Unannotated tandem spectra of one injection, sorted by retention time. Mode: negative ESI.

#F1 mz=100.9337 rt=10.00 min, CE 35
50.9507,3 58.9474,3 60.0833,4 83.9304,11 84.9306,100

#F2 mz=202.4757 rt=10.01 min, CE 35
53.0823,4 99.9254,20 100.9255,6 100.9332,24 116.9074,4 116.9280,100 116.9953,35 117.9283,17 118.9248,4 132.9903,4
151.1429,4 154.9923,16 169.8653,4 182.9870,24

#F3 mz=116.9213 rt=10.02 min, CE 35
99.9253,100 100.9254,4

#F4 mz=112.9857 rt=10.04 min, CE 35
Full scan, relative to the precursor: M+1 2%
68.9954,100 112.9852,3

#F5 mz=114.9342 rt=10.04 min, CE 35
68.9955,3 97.9310,100 114.9337,95

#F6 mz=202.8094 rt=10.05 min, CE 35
55.9663,11 99.9255,14 100.9256,19 100.9332,43 116.9277,18 116.9954,100 117.9282,38 119.0107,18 154.9921,43 161.9429,11
163.9346,11 182.9871,64

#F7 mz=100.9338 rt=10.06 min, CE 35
83.9304,41 100.9332,100

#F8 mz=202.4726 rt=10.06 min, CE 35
59.0319,4 69.0339,3 99.9254,21 100.9254,11 100.9333,16 101.9238,4 109.9379,3 116.9280,100 116.9952,34 117.9280,16
132.9899,4 143.9298,4 154.9919,12 182.9868,16

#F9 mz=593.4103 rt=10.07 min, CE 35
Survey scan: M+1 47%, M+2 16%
79.9210,16 81.9757,14 155.1744,15 156.0457,15 303.1808,31 321.1910,35 368.9954,26 406.9913,19 547.4026,100

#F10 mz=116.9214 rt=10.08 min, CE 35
99.9254,100 100.9256,4

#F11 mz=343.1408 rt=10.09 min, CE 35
100.9333,17 142.9922,17 174.9516,20 177.9385,19 216.9881,14 254.9853,14 262.9930,28 282.9807,30 282.9991,22 302.9859,57
303.0045,19 322.9928,28 323.0127,14 343.1389,100

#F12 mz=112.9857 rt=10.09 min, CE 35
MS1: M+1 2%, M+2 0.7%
68.9954,100 112.9851,3

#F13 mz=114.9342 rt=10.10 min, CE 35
68.9954,3 97.9309,100 114.9336,66

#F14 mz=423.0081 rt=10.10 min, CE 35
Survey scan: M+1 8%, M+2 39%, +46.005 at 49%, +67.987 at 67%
278.9848,100 298.9914,83 302.9870,12 314.9854,25 316.9819,22 318.9982,38 322.9925,17 334.9923,16 342.9803,34 362.9862,40
382.9920,26 402.9786,25 403.0012,22 423.0070,58

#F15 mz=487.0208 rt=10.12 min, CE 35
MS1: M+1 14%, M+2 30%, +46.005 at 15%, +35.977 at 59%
266.9856,13 272.9959,8 302.9857,77 314.9864,7 316.9827,10 322.9919,100 338.9863,11 340.9821,11 342.9982,44 363.0045,35
366.9815,12 383.0121,9 406.9943,11 426.9782,10

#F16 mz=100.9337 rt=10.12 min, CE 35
83.9304,41 100.9331,100

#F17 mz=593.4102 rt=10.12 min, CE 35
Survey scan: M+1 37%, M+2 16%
143.0184,12 272.1905,11 285.1215,12 300.9894,18 303.1824,26 312.2335,11 321.1910,29 342.6897,12 348.9896,19 349.1876,12
349.9661,11 429.0153,18 547.4021,100 563.5079,12

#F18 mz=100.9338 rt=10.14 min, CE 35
83.9305,8 84.9307,100

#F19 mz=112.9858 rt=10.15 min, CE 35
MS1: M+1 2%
68.9954,100 112.9851,3

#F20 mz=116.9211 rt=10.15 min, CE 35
99.9254,100 100.9255,6

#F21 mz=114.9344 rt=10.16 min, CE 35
68.9954,3 97.9309,100 114.9336,82

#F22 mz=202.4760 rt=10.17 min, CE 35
92.9949,5 99.9254,36 100.9255,13 100.9332,24 116.9280,100 116.9953,49 117.9282,6 119.0110,7 136.9833,4 154.9924,12
173.0918,5 182.2322,5 182.9869,33

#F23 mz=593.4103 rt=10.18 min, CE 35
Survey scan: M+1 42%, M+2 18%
303.1810,18 320.9936,14 321.1914,29 321.9577,9 364.9091,10 374.4588,11 389.0031,18 469.0250,12 547.4023,100 560.9589,12

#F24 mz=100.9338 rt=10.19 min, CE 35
83.9304,41 100.9331,100

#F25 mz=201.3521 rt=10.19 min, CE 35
92.9956,4 99.9253,100 100.9254,16 101.0588,4 111.0622,3 116.9280,99 132.9902,8 139.1122,5 160.9852,7 161.0009,3
180.9909,11 181.0070,5 195.0636,3

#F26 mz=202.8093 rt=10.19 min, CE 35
66.9987,9 69.9641,8 99.9254,13 100.9253,8 100.9332,50 108.9902,8 114.9490,11 116.9283,9 116.9953,100 117.9283,28
132.8829,8 153.8682,7 154.9923,43 182.9868,48

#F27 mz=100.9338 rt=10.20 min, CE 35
83.9306,5 84.9307,100

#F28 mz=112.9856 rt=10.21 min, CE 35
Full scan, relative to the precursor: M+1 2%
68.9955,100 112.9852,3

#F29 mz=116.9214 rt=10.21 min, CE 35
99.9253,100 100.9254,6

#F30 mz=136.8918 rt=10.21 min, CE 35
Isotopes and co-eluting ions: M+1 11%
93.0342,4 99.9254,26 101.9238,2 116.9955,2 136.8913,100

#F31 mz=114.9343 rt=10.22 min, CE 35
97.9310,100 114.9337,98

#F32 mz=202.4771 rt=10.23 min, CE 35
64.9970,4 68.9954,4 99.9254,16 100.9335,13 116.9281,100 116.9953,47 117.9283,15 119.0110,5 154.9924,14 182.9871,29
183.0065,5 185.0580,4

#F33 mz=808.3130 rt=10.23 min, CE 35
137.9516,59 192.8147,85 419.9067,88 651.9813,100

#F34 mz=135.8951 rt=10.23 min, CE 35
63.0898,1 81.8879,1 100.9256,19 135.8943,100

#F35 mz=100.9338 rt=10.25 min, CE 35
83.9305,36 100.9332,100

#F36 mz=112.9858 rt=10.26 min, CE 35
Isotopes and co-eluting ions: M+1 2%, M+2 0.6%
68.9954,100 112.9851,3

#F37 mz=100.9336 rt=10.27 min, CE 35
83.9305,6 84.9306,100

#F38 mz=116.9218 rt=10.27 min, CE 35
99.9254,100 100.9255,6

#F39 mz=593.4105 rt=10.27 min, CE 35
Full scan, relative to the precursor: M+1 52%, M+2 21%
191.1287,12 277.6972,11 296.9946,16 303.1803,38 321.1915,53 341.0011,17 348.9894,21 349.0263,12 349.1870,15 368.9961,27
389.0034,17 429.0146,18 449.2370,12 547.4030,100

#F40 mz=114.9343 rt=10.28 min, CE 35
68.9954,3 97.9309,100 114.9336,96

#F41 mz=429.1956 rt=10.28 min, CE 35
100.9333,100 264.9897,11 280.9826,14 284.9956,11 300.9900,12 302.9853,24 305.0025,11 308.9781,11 328.9836,18 340.9825,26
348.9892,13 368.9770,41 388.9834,23 408.9890,20

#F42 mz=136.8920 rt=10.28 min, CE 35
66.9986,1 92.8651,1 93.0342,8 99.9254,22 101.9237,2 109.0289,1 116.9953,3 136.8912,100

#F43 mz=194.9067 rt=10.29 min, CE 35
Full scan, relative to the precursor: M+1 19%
102.9290,7 104.9286,10 114.0274,8 116.9282,13 116.9955,5 118.9238,38 127.0002,5 128.9955,6 130.9922,57 147.0056,5
175.0000,6 176.8948,44 177.9026,22 194.9055,100

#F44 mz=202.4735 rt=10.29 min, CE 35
55.0187,3 92.9953,3 98.9318,3 99.0048,4 99.9252,24 100.9255,14 100.9331,17 116.9280,100 116.9952,43 117.9280,11
119.0110,7 132.9901,3 154.9920,15 182.9866,23

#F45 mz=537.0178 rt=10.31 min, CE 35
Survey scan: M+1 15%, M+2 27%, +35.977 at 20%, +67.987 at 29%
302.9857,22 322.9915,15 324.9904,9 350.9866,10 352.9820,100 372.9879,69 376.9831,9 392.9944,53 413.0005,25 433.0067,9
436.9823,9 456.9889,8 517.0057,6 537.0176,7

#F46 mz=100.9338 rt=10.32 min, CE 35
83.9305,39 100.9332,100

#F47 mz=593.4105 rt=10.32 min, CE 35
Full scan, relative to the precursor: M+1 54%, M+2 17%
145.8742,7 272.9935,7 303.1804,24 315.0067,8 321.1912,48 342.9816,8 348.9891,9 362.9856,11 364.9819,8 368.9953,14
389.0024,12 392.3177,7 409.0099,12 547.4026,100

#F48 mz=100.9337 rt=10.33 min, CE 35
57.0343,3 83.9305,6 84.9306,100

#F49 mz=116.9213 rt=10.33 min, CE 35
99.9255,100 100.9256,6

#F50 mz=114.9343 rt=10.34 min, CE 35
68.9954,4 97.9309,100 114.9336,91

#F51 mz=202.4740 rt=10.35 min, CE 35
66.9986,4 99.0046,4 99.9253,31 100.9254,14 100.9331,17 116.9280,100 116.9952,42 117.9282,14 119.0112,5 132.9906,6
141.8324,3 154.9918,14 182.9870,18 194.9672,3

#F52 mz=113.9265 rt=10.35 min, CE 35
68.9954,83 69.9987,16 97.9309,100 113.9258,73

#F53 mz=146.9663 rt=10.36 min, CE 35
61.9880,74 68.9954,6 84.9382,11 100.9332,32 101.9237,12 101.9296,3 101.9334,5 102.9315,100 102.9375,21 118.9264,3

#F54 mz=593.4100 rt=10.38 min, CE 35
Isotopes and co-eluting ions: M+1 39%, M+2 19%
78.0584,8 203.9371,9 300.9907,10 303.1808,39 314.9854,13 318.9981,8 321.1915,51 348.9894,19 349.1869,10 398.0715,9
409.0112,10 547.4030,100 584.3863,8 585.2180,9

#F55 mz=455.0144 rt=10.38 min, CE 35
254.9856,12 290.9850,100 304.9825,26 310.9916,72 326.9852,18 328.9823,18 330.9979,66 346.9923,12 351.0054,16 354.9801,22
374.9861,37 414.9782,20 415.0035,15 455.0122,34

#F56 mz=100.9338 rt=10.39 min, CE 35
83.9305,39 100.9332,100

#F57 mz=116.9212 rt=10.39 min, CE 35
99.9254,100 100.9255,7

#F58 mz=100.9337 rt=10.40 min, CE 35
83.9305,6 84.9305,100

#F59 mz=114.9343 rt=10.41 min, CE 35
97.9309,100 114.9336,92

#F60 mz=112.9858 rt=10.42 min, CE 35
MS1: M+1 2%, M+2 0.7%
68.9953,100

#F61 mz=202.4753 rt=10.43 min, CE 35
85.9602,3 99.9252,27 100.9256,12 100.9331,21 116.9280,100 116.9952,38 117.0187,3 117.9281,13 135.9705,3 154.9921,13
182.9869,19

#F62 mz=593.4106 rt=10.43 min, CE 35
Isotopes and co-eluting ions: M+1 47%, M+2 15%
186.0392,7 275.1555,7 300.9908,9 303.1815,21 320.9959,8 321.1917,38 341.0031,7 342.9806,8 348.9898,11 349.1881,9
361.0096,7 409.0099,11 429.0121,12 547.4028,100

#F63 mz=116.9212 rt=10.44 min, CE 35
99.9255,100 100.9255,6

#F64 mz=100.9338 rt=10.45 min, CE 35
83.9305,36 100.9333,100

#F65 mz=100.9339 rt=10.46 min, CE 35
83.9305,7 84.9307,100

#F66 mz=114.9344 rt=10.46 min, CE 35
68.9954,3 97.9309,100 114.9336,95

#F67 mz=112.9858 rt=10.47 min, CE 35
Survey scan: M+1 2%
68.9954,100 112.9852,4

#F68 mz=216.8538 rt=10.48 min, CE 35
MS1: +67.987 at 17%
68.9955,4 82.9936,4 86.9885,4 99.9254,14 104.9955,7 116.9281,100 128.9954,13 132.9903,5 152.9967,17 156.9901,9
176.9966,6 197.0028,10 199.8504,75 216.8530,44

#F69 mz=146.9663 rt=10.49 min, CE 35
61.9879,100 68.9953,6 84.9382,13 85.9288,5 99.9253,3 100.9331,31 101.9236,12 101.9333,5 102.9315,98 102.9374,23

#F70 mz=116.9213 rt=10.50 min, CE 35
99.9255,100 100.9256,7

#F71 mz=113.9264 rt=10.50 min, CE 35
68.9954,88 69.9988,17 97.9310,100 113.9258,77

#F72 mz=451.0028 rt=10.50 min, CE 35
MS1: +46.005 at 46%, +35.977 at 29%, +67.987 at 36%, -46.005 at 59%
240.9887,34 267.0051,28 278.9853,45 287.0105,28 302.9858,24 306.9804,100 326.9864,76 346.9927,62 350.9868,33 366.9998,23
370.9924,31 390.9791,78 410.9863,39 430.9918,26

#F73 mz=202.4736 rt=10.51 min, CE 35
61.9880,4 92.9958,3 99.0048,3 99.9254,29 100.9255,13 100.9333,21 101.9238,4 116.9281,100 116.9953,46 117.9283,14
119.0107,5 154.9923,13 182.9871,22

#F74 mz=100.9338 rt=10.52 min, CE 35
83.9305,43 100.9332,100

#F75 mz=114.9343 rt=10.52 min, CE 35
68.9954,3 97.9309,100 114.9336,86

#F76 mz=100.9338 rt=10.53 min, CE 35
83.9305,6 84.9307,100

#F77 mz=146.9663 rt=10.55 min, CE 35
61.9880,100 68.9954,4 84.9382,9 100.9332,26 101.9237,9 101.9333,3 102.9315,83 102.9374,19

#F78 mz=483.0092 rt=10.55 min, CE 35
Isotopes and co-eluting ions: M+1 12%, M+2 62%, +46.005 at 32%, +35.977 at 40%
272.9942,25 279.0042,33 290.9854,75 299.0108,27 310.9922,25 314.9867,20 318.9802,100 319.0165,27 338.9864,94 358.9920,80
378.9990,35 382.9926,27 402.9788,43 483.0094,34

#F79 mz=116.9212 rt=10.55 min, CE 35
99.9254,100 100.9254,6

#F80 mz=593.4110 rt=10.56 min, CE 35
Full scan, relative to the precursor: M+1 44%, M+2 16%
104.0419,10 118.0435,11 303.1806,16 321.1917,16 322.1940,16 350.9853,14 370.9922,15 390.9997,15 548.4052,100

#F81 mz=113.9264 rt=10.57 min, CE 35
68.9954,87 69.9987,14 97.9309,100 113.9257,82

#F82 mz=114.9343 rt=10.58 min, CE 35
97.9309,100 114.9335,81

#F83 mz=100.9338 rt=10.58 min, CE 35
83.9305,41 100.9333,100

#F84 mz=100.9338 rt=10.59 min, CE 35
83.9304,6 84.9307,100

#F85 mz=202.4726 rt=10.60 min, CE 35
62.0554,3 75.0046,3 99.9254,31 100.9256,11 100.9333,18 108.9907,4 114.9489,4 116.9281,100 116.9953,31 117.9283,15
154.9922,12 182.9870,26

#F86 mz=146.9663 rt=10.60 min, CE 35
61.9880,100 68.9954,4 84.9384,8 100.9333,22 101.9238,7 101.9335,4 102.9316,70 102.9375,16

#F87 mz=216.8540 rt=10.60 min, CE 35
82.9935,5 92.9953,5 99.9255,21 104.9954,7 116.9281,100 128.9955,11 132.9902,6 152.9963,19 156.9901,8 176.9960,11
196.9850,8 197.0024,10 199.8505,90 216.8530,39

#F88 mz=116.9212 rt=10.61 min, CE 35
99.9255,100 100.9256,7

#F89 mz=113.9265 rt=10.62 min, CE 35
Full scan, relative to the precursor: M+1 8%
68.9954,75 69.9988,11 97.9309,100 113.9258,81

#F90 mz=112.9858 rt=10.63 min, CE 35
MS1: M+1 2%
68.9954,100 112.9851,3

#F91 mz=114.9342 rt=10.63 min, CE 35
68.9954,3 97.9308,100 114.9335,70

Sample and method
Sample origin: Homo sapiens
Instrument: Thermo Orbitrap Fusion Lumos Tribrid
Study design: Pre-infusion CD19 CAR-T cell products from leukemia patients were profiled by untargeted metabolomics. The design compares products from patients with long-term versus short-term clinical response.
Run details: clinical group: leukemia; material: pre-infusion CD19 CAR-T cells; method: reversed-phase negative mode; sample source: CAR-T cells; outcome: Short term responders
Data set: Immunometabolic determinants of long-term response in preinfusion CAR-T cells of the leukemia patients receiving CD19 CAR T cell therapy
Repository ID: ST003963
